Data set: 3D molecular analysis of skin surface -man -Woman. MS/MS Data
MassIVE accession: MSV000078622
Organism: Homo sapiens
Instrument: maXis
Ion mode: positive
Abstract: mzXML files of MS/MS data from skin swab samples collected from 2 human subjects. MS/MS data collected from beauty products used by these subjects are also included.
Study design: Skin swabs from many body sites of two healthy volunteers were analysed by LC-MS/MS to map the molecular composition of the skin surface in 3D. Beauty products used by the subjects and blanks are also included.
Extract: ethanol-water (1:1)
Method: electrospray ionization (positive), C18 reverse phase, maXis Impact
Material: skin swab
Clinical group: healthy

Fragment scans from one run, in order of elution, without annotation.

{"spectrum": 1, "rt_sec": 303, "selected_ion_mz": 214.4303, "mz": [117.058,119.967,158.058,174.988,184.091,193.994,194.091,195.068,196.970], "intensity": [947,809,792,689,189,741,999,672,689]}

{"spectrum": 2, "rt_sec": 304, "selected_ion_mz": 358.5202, "mz": [221.116,234.970,237.147,254.248,268.964,298.140,299.216,319.142,327.383,331.065,340.250,342.190,343.198,343.213], "intensity": [828,828,571,556,528,471,714,756,628,514,656,999,899,685]}

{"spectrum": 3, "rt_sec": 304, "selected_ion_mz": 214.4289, "mz": [83.077,125.987,141.127,155.814,164.092,171.993,173.156,187.129,191.010,198.114,200.203,202.110,212.238], "intensity": [725,940,666,744,549,902,666,999,568,627,784,725,372]}

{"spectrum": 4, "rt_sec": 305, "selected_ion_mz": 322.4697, "mz": [95.085,96.993,140.038,160.133,178.995,185.925,221.074,225.110,237.977,265.254,271.148,281.175,289.157,297.281], "intensity": [160,156,999,167,142,164,142,222,145,142,156,142,145,178]}

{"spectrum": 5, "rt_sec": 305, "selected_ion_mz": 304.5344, "mz": [121.026,156.986,202.124,209.050,230.243,256.266,260.259,261.139,265.851,265.893,268.260,286.273,287.276], "intensity": [526,408,263,184,604,420,670,276,355,526,999,434,565]}

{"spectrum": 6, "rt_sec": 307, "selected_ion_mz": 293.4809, "mz": [80.056,116.066,133.098,142.119,146.955,154.032,160.100,160.134,175.987,217.064,233.952,259.201,273.211,277.189], "intensity": [244,414,349,365,260,471,398,999,325,333,219,244,544,235]}

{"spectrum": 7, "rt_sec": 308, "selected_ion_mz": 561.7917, "mz": [108.046,184.070,213.112,232.057,245.933,271.181,286.949,322.141,341.219,356.152,373.243,443.233,559.158,559.325], "intensity": [693,653,999,719,546,519,666,493,546,506,573,573,599,706]}

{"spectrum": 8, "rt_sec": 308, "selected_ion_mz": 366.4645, "mz": [153.127,209.107,224.984,235.098,259.211,275.202,307.134,315.160,320.134,325.051,325.187,342.168,344.797,348.249], "intensity": [634,658,597,463,451,487,451,524,695,536,512,524,512,999]}

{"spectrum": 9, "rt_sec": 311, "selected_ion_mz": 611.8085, "mz": [95.087,177.113,198.075,201.031,209.105,221.149,231.059,291.187,305.171,319.224,330.295,452.187,538.854,595.066], "intensity": [852,639,754,999,885,803,704,639,786,803,655,803,622,688]}

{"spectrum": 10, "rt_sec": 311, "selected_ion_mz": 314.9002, "mz": [109.099,164.967,194.000,195.032,199.048,199.983,254.242,257.076,279.074,280.259,282.274,296.028,298.269,305.151], "intensity": [569,523,511,534,569,453,999,523,523,511,511,464,662,674]}

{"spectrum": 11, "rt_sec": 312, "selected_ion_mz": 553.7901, "mz": [125.020,155.108,209.131,245.142,261.146,350.178,351.176,373.188,422.928,463.000,497.587,503.328,526.992,551.325], "intensity": [865,716,716,656,701,701,686,746,761,746,895,716,701,999]}

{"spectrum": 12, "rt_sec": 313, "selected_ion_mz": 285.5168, "mz": [90.031,153.953,192.940,196.962,225.134,226.150,226.940,246.111,257.095,268.260,269.193,282.936,283.154,283.264], "intensity": [610,576,965,610,813,762,711,999,847,626,474,694,898,610]}

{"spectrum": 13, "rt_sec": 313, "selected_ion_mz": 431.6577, "mz": [154.091,193.164,239.151,254.249,327.214,332.090,336.098,365.228,380.004,388.333,389.942,407.218,429.194,429.239], "intensity": [603,810,982,948,999,844,896,896,638,723,638,655,638,792]}

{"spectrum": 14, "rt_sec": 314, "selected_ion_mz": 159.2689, "mz": [103.074,104.049,106.993,111.882,113.986,116.974,117.088,124.043,128.952,131.061,139.053,139.069,142.095,145.074], "intensity": [775,964,896,569,603,775,741,879,689,827,999,569,586,862]}

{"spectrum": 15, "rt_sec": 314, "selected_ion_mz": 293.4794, "mz": [128.967,160.131,161.867,187.094,197.071,207.084,245.138,245.160,257.082,273.206,273.236,275.216,291.153], "intensity": [197,999,122,145,216,249,206,178,188,188,164,150,192]}

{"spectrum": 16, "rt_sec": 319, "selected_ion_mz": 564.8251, "mz": [261.059,263.085,264.170,339.168,349.183,393.304,449.215,459.267,474.952,495.224,516.088,561.348,562.341,562.374], "intensity": [777,682,666,650,682,967,714,650,666,729,666,856,698,999]}

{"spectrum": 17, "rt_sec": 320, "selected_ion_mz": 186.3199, "mz": [111.040,125.984,128.110,139.106,142.121,143.963,145.927,145.965,150.065,156.153,157.089,163.112,170.016,171.081], "intensity": [462,611,850,641,566,730,626,462,715,775,715,596,671,999]}

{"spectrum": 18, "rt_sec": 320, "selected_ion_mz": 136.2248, "mz": [94.073,100.931,115.971,118.046,121.091,134.074], "intensity": [271,562,770,437,937,999]}

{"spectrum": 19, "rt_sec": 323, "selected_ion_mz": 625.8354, "mz": [83.104,87.944,113.055,127.072,232.176,277.945,281.108,283.207,318.943,352.243,399.046,409.220,436.969,624.261], "intensity": [835,817,853,781,763,763,999,999,835,890,817,781,799,781]}

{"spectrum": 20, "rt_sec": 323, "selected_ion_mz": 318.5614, "mz": [108.957,111.080,155.009,155.061,166.065,181.002,191.109,207.061,239.240,245.222,254.819,261.224,300.291,316.316], "intensity": [240,230,261,261,204,272,303,240,209,220,235,220,413,999]}

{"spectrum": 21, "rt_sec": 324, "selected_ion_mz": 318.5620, "mz": [95.089,130.036,160.133,165.069,192.899,194.946,207.230,227.057,245.098,274.965,282.287,316.165,316.224,316.320], "intensity": [604,626,560,472,527,483,604,494,483,483,505,560,999,845]}

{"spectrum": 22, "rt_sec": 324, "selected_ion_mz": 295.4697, "mz": [84.992,142.136,149.133,160.135,200.144,209.113,232.877,235.172,239.237,257.244,261.217,276.157,277.226,293.245], "intensity": [256,250,238,453,302,226,226,290,226,261,534,279,308,999]}

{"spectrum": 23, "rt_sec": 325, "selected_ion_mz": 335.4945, "mz": [119.086,165.090,179.094,200.964,227.114,230.086,233.749,256.999,258.261,301.140,313.207,321.739,324.815,333.201], "intensity": [576,677,745,711,779,660,745,999,880,491,745,593,627,660]}

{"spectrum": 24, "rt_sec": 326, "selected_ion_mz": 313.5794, "mz": [106.084,108.949,143.107,160.085,171.094,177.005,236.045,253.307,255.939,259.125,268.261,279.227,281.235,288.951], "intensity": [471,471,413,403,480,442,384,490,528,442,999,394,403,423]}

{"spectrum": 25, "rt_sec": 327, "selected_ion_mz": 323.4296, "mz": [131.047,150.912,151.074,162.922,173.127,193.089,197.887,215.111,229.118,244.861,269.108,285.279,295.169,321.201], "intensity": [251,188,204,183,204,220,183,157,214,157,220,214,319,999]}

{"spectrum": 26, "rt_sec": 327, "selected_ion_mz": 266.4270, "mz": [91.055,118.912,121.032,177.012,183.099,189.044,222.904,227.087,249.085], "intensity": [999,128,935,722,913,659,191,786,765]}

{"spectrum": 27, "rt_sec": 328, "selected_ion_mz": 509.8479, "mz": [149.892,205.253,233.156,235.297,261.143,266.209,267.211,319.811,322.178,323.178,331.174,414.266,461.217,467.799], "intensity": [85,80,71,95,79,999,165,84,71,80,77,79,77,125]}

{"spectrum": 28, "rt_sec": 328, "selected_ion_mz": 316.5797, "mz": [107.086,110.107,182.935,220.147,223.049,247.261,270.144,296.223,298.305,312.222,314.330], "intensity": [524,246,262,704,999,540,721,508,737,196,589]}

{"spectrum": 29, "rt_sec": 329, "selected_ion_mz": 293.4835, "mz": [105.072,149.104,160.132,179.147,181.817,206.115,212.104,229.055,250.062,262.124,275.190,277.213,291.191,291.265], "intensity": [719,533,919,546,533,653,586,839,666,732,519,519,999,693]}

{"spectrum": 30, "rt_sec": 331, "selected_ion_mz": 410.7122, "mz": [111.996,119.086,167.102,187.142,207.144,275.130,283.167,315.301,367.375,376.325,377.348,381.087,399.244,408.300], "intensity": [999,793,741,844,896,758,758,793,879,809,827,844,879,775]}

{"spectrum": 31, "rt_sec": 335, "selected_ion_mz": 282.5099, "mz": [111.117,120.991,201.116,225.113,243.121,247.245,249.135,253.262,263.198,267.036,267.202], "intensity": [999,803,660,874,874,839,839,803,660,589,250]}

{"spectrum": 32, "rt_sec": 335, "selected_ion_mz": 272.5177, "mz": [117.899,135.003,151.034,183.999,201.031,213.172,217.137,219.955,220.099,233.004,270.311], "intensity": [525,563,666,551,500,704,538,474,666,474,999]}

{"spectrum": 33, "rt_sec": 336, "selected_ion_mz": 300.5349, "mz": [90.104,136.108,165.991,192.874,211.195,213.114,221.033,239.071,239.237,257.248,259.961,267.049,282.277,283.286], "intensity": [164,160,168,149,153,153,164,156,145,267,164,153,999,473]}

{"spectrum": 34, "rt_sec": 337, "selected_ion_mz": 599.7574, "mz": [106.068,127.968,142.940,185.126,311.124,312.123,335.186,337.280,354.195,401.227,420.255,455.259,563.297,587.808], "intensity": [194,198,198,211,999,163,180,229,202,180,211,189,176,229]}

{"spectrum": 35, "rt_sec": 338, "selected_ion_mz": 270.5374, "mz": [164.980,189.135,237.162,268.264], "intensity": [999,839,799,719]}

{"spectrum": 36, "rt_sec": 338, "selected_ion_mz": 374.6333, "mz": [149.058,151.076,171.157,175.138,255.229,256.241,267.150,313.133,315.146,322.949,331.996,358.265,362.098,372.240], "intensity": [175,207,239,195,999,215,179,187,191,179,195,191,191,296]}

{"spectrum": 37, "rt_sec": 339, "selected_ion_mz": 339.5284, "mz": [195.065,213.149,245.197,281.169,299.174,301.057,305.133,317.201,318.883,320.227,321.228,334.044,337.102,337.130], "intensity": [219,238,283,251,258,161,367,251,232,122,213,181,999,277]}

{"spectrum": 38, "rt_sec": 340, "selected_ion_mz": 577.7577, "mz": [184.996,195.102,212.995,240.859,240.954,285.115,285.166,311.125,312.125,313.136,381.227,448.695,485.248,487.182], "intensity": [214,257,214,228,219,281,224,999,252,195,219,209,195,209]}

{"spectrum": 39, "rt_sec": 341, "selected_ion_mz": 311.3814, "mz": [80.876,123.123,142.936,142.953,144.941,177.126,193.004,224.168,225.038,233.113,271.165,277.173,277.213,289.123], "intensity": [487,475,999,548,463,451,621,500,524,584,560,682,536,487]}

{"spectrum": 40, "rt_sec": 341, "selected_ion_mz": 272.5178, "mz": [91.043,102.004,130.972,137.094,149.060,204.140,240.195,254.299], "intensity": [111,666,999,399,799,555,887,754]}

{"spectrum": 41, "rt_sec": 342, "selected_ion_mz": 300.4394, "mz": [102.984,211.120,219.062,239.235,247.236,254.299,255.191,265.274,281.198,281.249,282.130,282.281,284.045,284.298], "intensity": [518,456,728,999,555,654,444,580,469,703,617,407,444,481]}

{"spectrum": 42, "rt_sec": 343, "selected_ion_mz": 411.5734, "mz": [119.081,164.982,191.071,192.882,203.076,245.135,275.107,280.149,309.139,321.970,329.211,353.103,366.186,371.244], "intensity": [692,692,615,615,753,676,738,722,676,999,707,615,769,631]}

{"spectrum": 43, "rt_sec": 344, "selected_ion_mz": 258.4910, "mz": [112.124,144.156,153.088,165.811,173.023,173.159,227.936,229.130,237.036,240.118,240.267,241.282,251.859,256.296], "intensity": [673,471,505,516,527,494,438,460,483,572,438,572,449,999]}

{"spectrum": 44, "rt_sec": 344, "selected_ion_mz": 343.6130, "mz": [168.148,183.953,205.145,223.061,243.043,255.232,256.231,257.245,275.028,282.278,291.167,305.112,312.914,326.303], "intensity": [201,177,165,189,205,295,169,177,173,999,161,228,161,244]}

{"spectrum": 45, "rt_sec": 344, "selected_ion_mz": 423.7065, "mz": [85.120,109.101,121.102,135.003,142.824,162.115,217.053,221.193,297.158,311.122,320.295,320.359,321.207,321.299], "intensity": [57,63,54,72,70,63,56,56,63,55,999,65,57,288]}

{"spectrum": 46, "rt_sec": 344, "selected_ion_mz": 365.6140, "mz": [143.072,183.104,231.059,243.093,249.141,282.304,305.109,315.973,323.214,327.279,327.895,335.150,350.871,363.169], "intensity": [646,719,597,512,999,438,500,500,487,426,585,560,621,585]}

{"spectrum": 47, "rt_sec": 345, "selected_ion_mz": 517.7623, "mz": [184.069,209.188,228.123,286.979,311.122,315.157,349.196,365.308,387.256,403.230,430.976,437.972,515.239,515.368], "intensity": [611,671,671,626,716,581,581,641,581,581,597,850,656,999]}

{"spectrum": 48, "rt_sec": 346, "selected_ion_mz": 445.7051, "mz": [117.000,156.949,164.130,165.090,259.957,277.183,279.007,288.136,305.932,352.004,373.220,376.664,407.037,427.275], "intensity": [716,949,616,766,999,749,666,633,649,682,732,682,732,633]}

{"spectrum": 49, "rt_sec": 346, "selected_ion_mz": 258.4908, "mz": [90.952,114.111,137.091,146.964,166.974,179.000,206.895,223.064,256.300], "intensity": [553,595,617,340,659,638,999,935,702]}

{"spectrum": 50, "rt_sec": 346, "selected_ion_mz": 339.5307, "mz": [140.919,182.149,249.128,279.183,282.284,289.113,299.164,300.166,323.178,337.101,337.202], "intensity": [872,218,999,781,709,981,527,709,582,618,799]}

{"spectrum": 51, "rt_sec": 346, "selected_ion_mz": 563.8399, "mz": [133.098,135.000,143.081,143.105,245.138,273.107,327.199,335.004,373.709,401.242,487.107,522.220,561.281,561.343], "intensity": [704,721,786,999,786,786,721,754,754,934,754,803,803,950]}

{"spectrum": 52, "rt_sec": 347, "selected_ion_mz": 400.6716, "mz": [95.087,99.043,133.103,188.096,192.098,192.147,225.118,265.740,281.246,299.198,311.129,371.370,379.314,398.199], "intensity": [425,465,554,406,415,475,574,435,999,415,396,534,415,435]}

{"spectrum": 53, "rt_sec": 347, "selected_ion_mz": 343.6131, "mz": [194.002,205.196,240.232,245.250,262.330,271.151,279.932,282.278,283.284,287.242,308.293,317.186,326.304,341.174], "intensity": [523,383,488,534,708,476,395,627,744,534,407,465,999,500]}

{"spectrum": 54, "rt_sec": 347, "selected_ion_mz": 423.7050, "mz": [123.114,135.114,136.066,137.107,172.100,277.945,307.727,313.217,320.295,321.293,322.294,352.221,353.693,391.329], "intensity": [203,230,216,248,189,203,194,194,999,536,185,198,189,194]}

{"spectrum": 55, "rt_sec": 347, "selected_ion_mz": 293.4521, "mz": [98.943,109.030,140.110,141.075,151.111,158.123,160.129,165.130,223.126,235.043,273.226,275.196,290.684,291.177], "intensity": [285,274,262,232,321,309,999,375,297,244,256,250,333,256]}

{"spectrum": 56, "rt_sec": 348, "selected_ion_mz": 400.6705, "mz": [145.106,182.969,186.955,247.145,255.881,260.121,281.252,297.189,314.274,332.659,360.147,364.350,385.328,390.248], "intensity": [428,571,352,390,504,419,999,495,390,466,362,352,419,485]}

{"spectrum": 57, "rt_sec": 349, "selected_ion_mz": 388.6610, "mz": [97.105,102.932,105.969,184.974,257.117,267.056,269.247,270.245,280.012,304.855,344.128,353.656,370.010,386.344], "intensity": [699,799,728,528,799,556,999,813,571,556,771,742,699,885]}

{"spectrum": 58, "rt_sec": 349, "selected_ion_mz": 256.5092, "mz": [90.859,139.106,140.110,149.128,173.080,215.134,218.012,219.205,221.187,223.144,233.262,239.196,254.165], "intensity": [100,220,979,939,679,739,719,999,639,360,280,859,959]}

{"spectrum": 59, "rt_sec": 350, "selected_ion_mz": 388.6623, "mz": [173.072,204.814,219.801,256.929,269.246,269.271,270.247,320.979,327.192,341.131,350.170,361.144,368.172,379.667], "intensity": [330,339,330,349,999,339,810,490,283,424,339,377,302,302]}

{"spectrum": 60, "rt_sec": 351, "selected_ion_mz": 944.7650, "mz": [167.113,269.128,331.221,593.092,662.395,683.268,733.391,737.384,794.290,884.756,906.355,919.658,921.300,943.075], "intensity": [897,795,836,979,755,979,958,877,979,775,999,816,775,816]}

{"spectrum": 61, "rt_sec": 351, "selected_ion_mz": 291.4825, "mz": [118.080,140.107,141.104,146.117,160.133,160.161,165.123,193.111,197.054,214.910,223.983,275.219,283.716,289.032], "intensity": [248,338,376,398,999,263,308,413,270,255,300,248,390,346]}

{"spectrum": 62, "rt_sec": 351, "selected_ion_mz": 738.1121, "mz": [233.187,241.168,256.165,260.940,305.194,324.940,329.991,407.315,460.952,507.331,589.194,659.342,677.834,736.390], "intensity": [777,999,729,697,697,682,792,729,682,761,697,777,761,729]}

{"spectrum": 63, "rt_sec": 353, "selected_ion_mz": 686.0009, "mz": [283.177,297.169,301.223,411.227,465.916,471.274,473.003,513.592,536.295,564.275,622.275,628.150,636.816,683.393], "intensity": [725,773,661,789,741,757,645,645,951,886,757,677,661,999]}

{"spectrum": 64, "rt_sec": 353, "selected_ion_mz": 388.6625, "mz": [95.032,136.001,149.912,205.134,227.121,264.789,268.283,269.242,270.247,297.032,305.104,331.160,386.198,386.292], "intensity": [854,790,838,854,628,612,596,919,564,564,725,580,999,725]}

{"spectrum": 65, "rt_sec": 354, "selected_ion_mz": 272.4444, "mz": [158.964,177.190,229.034,230.944,233.156,234.291,254.137,270.252], "intensity": [666,999,761,713,476,127,745,190]}

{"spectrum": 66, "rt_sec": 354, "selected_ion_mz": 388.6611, "mz": [98.978,107.909,119.086,150.068,166.101,190.964,207.156,227.964,230.026,269.247,327.934,345.193,347.807,386.211], "intensity": [576,505,412,638,597,494,422,391,350,999,412,443,525,741]}

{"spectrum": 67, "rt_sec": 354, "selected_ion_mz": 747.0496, "mz": [227.203,265.041,277.180,294.220,316.185,359.185,480.984,520.881,551.606,607.172,677.902,701.443,709.792,714.417], "intensity": [616,643,657,808,711,602,629,698,808,670,657,821,999,616]}

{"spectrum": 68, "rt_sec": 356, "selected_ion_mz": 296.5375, "mz": [123.092,130.961,155.103,160.138,161.116,161.137,190.835,194.197,195.093,239.237,257.242,275.133,294.201,294.248], "intensity": [749,837,573,720,646,617,690,808,587,896,573,646,999,646]}

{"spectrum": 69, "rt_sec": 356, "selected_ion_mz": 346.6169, "mz": [119.090,196.134,239.228,255.875,285.976,289.019,289.148,289.178,303.159,303.190,303.221,306.131,323.114,327.218], "intensity": [513,381,381,539,644,381,999,434,421,565,513,579,447,421]}

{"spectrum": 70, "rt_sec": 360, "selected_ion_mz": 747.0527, "mz": [123.081,135.002,297.920,301.198,359.214,378.257,552.147,559.336,680.392,713.942,743.922,744.085,744.453,745.439], "intensity": [541,600,517,506,506,529,576,740,517,517,517,529,564,999]}

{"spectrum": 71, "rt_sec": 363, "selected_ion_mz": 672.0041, "mz": [241.151,249.157,269.150,357.151,359.188,413.314,423.250,424.192,476.217,515.689,657.438,664.746,666.214,669.387], "intensity": [731,626,641,671,731,760,656,656,626,701,716,686,820,999]}

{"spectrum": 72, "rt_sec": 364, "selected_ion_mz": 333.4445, "mz": [135.000,141.962,249.015,253.211,253.268,254.172,254.218,256.881,257.261,261.085,271.184,285.276,293.964,331.090], "intensity": [138,106,100,999,120,179,109,100,150,100,144,120,123,109]}

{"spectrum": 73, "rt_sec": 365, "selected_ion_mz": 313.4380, "mz": [106.084,111.082,118.916,127.150,144.996,149.055,162.102,241.260,253.265,257.155,265.160,277.219,298.311,311.301], "intensity": [819,240,739,939,739,719,719,819,939,619,999,480,699,679]}

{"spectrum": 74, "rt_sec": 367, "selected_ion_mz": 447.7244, "mz": [122.974,135.005,183.928,265.137,273.929,287.140,295.151,315.191,321.738,328.979,339.156,365.113,390.358,445.309], "intensity": [166,215,179,202,175,170,157,193,188,148,166,215,157,999]}

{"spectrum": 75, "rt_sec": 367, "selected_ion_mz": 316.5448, "mz": [106.086,142.938,203.115,220.196,222.983,232.900,255.234,273.090,273.179,310.178,314.189,314.231,314.266], "intensity": [999,512,439,439,158,402,621,414,414,585,341,390,512]}

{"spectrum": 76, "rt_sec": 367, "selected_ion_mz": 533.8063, "mz": [172.055,250.905,282.216,307.141,315.078,366.132,369.134,413.237,475.037,497.382,498.500,513.297,531.274,531.401], "intensity": [397,461,436,692,397,449,474,384,410,474,743,500,999,615]}

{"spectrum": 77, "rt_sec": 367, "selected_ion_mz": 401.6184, "mz": [109.063,133.077,135.000,166.093,239.235,282.313,283.169,296.289,299.153,344.120,370.171,381.284,382.201,399.307], "intensity": [513,581,621,567,500,621,648,851,594,513,999,540,526,594]}

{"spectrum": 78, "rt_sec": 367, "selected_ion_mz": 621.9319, "mz": [141.032,212.139,227.060,243.136,252.149,269.189,271.164,288.842,307.190,339.684,359.063,427.320,465.078,508.284], "intensity": [578,762,539,683,815,526,999,683,539,578,631,578,565,526]}

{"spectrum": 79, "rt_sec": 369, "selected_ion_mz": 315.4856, "mz": [131.002,173.075,179.083,197.993,213.055,213.997,226.997,251.025,275.159,277.179,309.054,312.302,313.209,313.273], "intensity": [926,672,926,508,817,817,727,799,490,727,999,490,654,617]}

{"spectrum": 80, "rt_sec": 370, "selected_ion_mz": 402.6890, "mz": [124.018,195.110,238.757,249.899,274.899,283.262,284.263,288.880,294.957,297.292,349.705,366.217,375.403,381.145], "intensity": [166,130,130,170,123,999,188,163,145,138,159,159,196,163]}

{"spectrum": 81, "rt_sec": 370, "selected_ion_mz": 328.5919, "mz": [158.809,198.980,239.240,241.919,260.960,261.043,277.216,285.279,288.292,297.103,304.032,309.279,310.302,311.308], "intensity": [293,246,353,286,226,293,246,273,273,293,266,233,999,260]}

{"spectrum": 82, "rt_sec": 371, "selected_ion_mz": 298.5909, "mz": [103.081,109.107,111.040,123.899,218.885,226.249,257.248,278.115,280.895,283.239], "intensity": [755,688,932,333,755,932,888,710,999,777]}

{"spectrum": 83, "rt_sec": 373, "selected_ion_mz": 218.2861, "mz": [81.035,109.024,158.962,159.962,163.087,174.854,176.114,177.004,216.113,216.142], "intensity": [414,597,585,402,670,487,548,366,475,999]}

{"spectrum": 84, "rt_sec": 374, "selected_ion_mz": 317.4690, "mz": [132.097,212.011,281.098,286.302,294.875,300.994,315.057,315.139,315.224], "intensity": [453,525,278,319,227,381,463,329,999]}

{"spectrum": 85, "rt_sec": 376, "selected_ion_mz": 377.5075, "mz": [115.877,127.009,136.029,154.200,209.050,297.238,298.242,303.163,317.141,340.286,343.251,357.302,375.114,375.199], "intensity": [81,98,75,77,83,999,339,105,90,94,90,75,102,75]}

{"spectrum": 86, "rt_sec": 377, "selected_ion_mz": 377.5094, "mz": [106.885,123.118,192.865,275.820,296.247,297.240,298.239,334.171,338.249,341.249,357.287,369.204,374.171,375.251], "intensity": [192,196,176,180,230,999,313,201,184,184,167,167,213,192]}

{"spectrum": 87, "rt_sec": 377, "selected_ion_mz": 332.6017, "mz": [76.984,119.079,212.229,235.016,286.858,289.939,292.962,295.159,312.335,313.221,322.871,323.217,330.291,330.337], "intensity": [852,786,705,360,590,524,475,573,688,590,475,573,410,999]}

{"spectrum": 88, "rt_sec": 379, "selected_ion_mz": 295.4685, "mz": [91.857,156.934,158.967,160.133,161.103,212.977,231.207,237.992,246.145,254.175,257.244,263.146,277.219,293.244], "intensity": [240,229,251,568,229,218,224,240,317,251,339,377,808,999]}

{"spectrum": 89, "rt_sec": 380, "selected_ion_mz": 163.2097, "mz": [105.032,106.041,131.056,146.095,147.087,160.869,161.106], "intensity": [394,663,413,384,519,298,999]}

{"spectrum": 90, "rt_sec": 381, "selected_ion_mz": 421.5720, "mz": [82.079,98.056,173.085,222.981,224.153,235.028,237.189,312.678,322.670,336.137,341.266,342.268,343.273,419.288], "intensity": [30,25,30,37,27,27,36,37,27,27,999,158,30,43]}

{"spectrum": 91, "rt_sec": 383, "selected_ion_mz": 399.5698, "mz": [101.909,133.083,151.095,165.062,179.872,216.004,223.144,225.229,246.942,283.262,318.812,319.245,319.283,320.286], "intensity": [108,118,616,116,128,135,123,123,101,361,156,104,999,224]}
